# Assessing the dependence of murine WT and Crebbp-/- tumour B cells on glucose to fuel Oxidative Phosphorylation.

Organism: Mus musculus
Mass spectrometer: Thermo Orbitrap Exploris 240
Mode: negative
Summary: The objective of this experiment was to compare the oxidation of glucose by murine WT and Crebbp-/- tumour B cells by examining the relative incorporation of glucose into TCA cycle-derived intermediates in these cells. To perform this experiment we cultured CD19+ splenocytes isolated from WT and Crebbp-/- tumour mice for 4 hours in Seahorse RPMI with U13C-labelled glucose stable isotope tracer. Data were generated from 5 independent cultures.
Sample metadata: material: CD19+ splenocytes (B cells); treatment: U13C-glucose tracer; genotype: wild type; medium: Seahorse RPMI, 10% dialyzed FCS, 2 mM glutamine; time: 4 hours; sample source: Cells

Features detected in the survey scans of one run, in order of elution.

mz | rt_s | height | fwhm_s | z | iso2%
165.058 | 607 | 9.7e4 | 8 | - | -
236.023 | 608 | 1.1e5 | 8 | - | -
358.869 | 608 | 4.3e4 | 37 | - | -
276.895 | 608 | 8.5e4 | 83 | - | -
396.854 | 609 | 5.3e4 | 35 | - | -
567.950 | 609 | 3.4e4 | 91 | - | -
74.025 | 610 | 1.4e5 | 17 | - | -
294.906 | 610 | 4.8e4 | 103 | - | -
134.047 | 610 | 4.1e4 | 351 | - | -
744.084 | 610 | 3.5e4 | 8 | - | -
180.952 | 610 | 3.4e4 | 173 | - | -
234.914 | 611 | 2.3e5 | 32 | - | -
348.912 | 611 | 4.8e4 | 12 | - | -
310.053 | 611 | 4.1e4 | 97 | - | -
200.943 | 611 | 3.8e4 | 104 | - | -
88.988 | 612 | 3.5e5 | 11 | - | -
611.145 | 612 | 1.4e5 | 8 | 1 | -
228.921 | 612 | 8.6e4 | 10 | - | -
186.965 | 612 | 4.3e4 | 13 | - | -
133.077 | 612 | 3.3e4 | 66 | - | -
272.883 | 613 | 6.9e5 | 4 | - | -
116.929 | 613 | 6.7e5 | 3 | - | -
350.860 | 613 | 1.8e5 | 3 | - | -
352.850 | 613 | 1.7e5 | 7 | - | -
273.883 | 613 | 1.2e5 | 4 | - | -
195.906 | 614 | 4.4e5 | 4 | - | -
197.895 | 614 | 3.0e5 | 5 | - | -
178.884 | 614 | 1.4e5 | 6 | - | -
192.911 | 614 | 1.4e5 | 4 | - | -
275.872 | 614 | 1.3e5 | 6 | - | -
198.893 | 614 | 8.4e4 | 5 | - | -
354.838 | 614 | 8.1e4 | 7 | - | -
312.891 | 615 | 1.4e5 | 13 | - | -
180.981 | 615 | 5.1e4 | 44 | - | -
330.902 | 616 | 1.2e5 | 13 | - | -
138.971 | 617 | 3.3e5 | 8 | - | -
166.975 | 617 | 7.1e4 | 6 | - | -
169.985 | 617 | 3.9e4 | 6 | - | -
264.942 | 619 | 7.3e4 | 7 | - | -
267.953 | 619 | 4.4e4 | 5 | - | -
